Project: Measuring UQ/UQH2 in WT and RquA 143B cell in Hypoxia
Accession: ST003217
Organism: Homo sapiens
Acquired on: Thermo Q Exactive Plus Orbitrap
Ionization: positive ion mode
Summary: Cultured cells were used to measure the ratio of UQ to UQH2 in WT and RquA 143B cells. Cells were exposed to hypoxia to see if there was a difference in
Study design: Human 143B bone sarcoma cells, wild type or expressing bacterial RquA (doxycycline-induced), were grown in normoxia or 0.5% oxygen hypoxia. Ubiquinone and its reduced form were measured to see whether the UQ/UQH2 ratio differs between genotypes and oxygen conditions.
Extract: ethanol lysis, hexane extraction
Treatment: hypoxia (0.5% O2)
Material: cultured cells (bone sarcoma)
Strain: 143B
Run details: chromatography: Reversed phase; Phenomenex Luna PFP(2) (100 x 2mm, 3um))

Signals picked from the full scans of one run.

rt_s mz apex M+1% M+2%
583 764.516 2.4e6 51 -
583 775.621 2.2e6 28 -
583 822.629 1.7e6 52 -
583 820.623 1.3e6 54 -
583 742.558 1.3e6 - -
583 722.511 9.8e5 - -
583 824.649 9.1e5 - -
583 818.599 8.7e5 54 -
583 860.625 6.2e5 54 -
583 806.590 5.0e5 - -
583 723.503 4.9e5 - -
583 826.680 4.1e5 52 -
583 840.656 3.6e5 - -
583 828.698 3.6e5 - -
583 607.500 3.3e5 - -
583 845.688 3.0e5 - -
583 842.698 2.9e5 44 -
583 849.675 1.9e5 - -
583 600.510 1.9e5 - -
583 892.689 1.9e5 57 81
583 896.703 1.8e5 56 -
583 784.586 5.4e6 47 -
583 792.582 2.1e6 47 -
583 800.626 1.8e6 44 -
583 763.609 1.2e6 - -
583 799.653 7.9e5 - -
583 852.679 5.1e5 51 -
583 862.636 3.6e5 53 -
583 702.545 3.4e5 - -
583 756.590 3.3e5 - -
583 649.518 2.7e5 51 -
583 866.681 2.4e5 - -
583 731.579 2.2e5 - -
583 802.672 1.2e6 51 -
583 722.601 7.9e5 - -
583 625.518 5.9e5 47 -
583 752.551 5.9e5 67 -
583 728.560 3.3e5 61 -
583 846.647 1.8e5 49 -
583 703.575 4.5e6 51 -
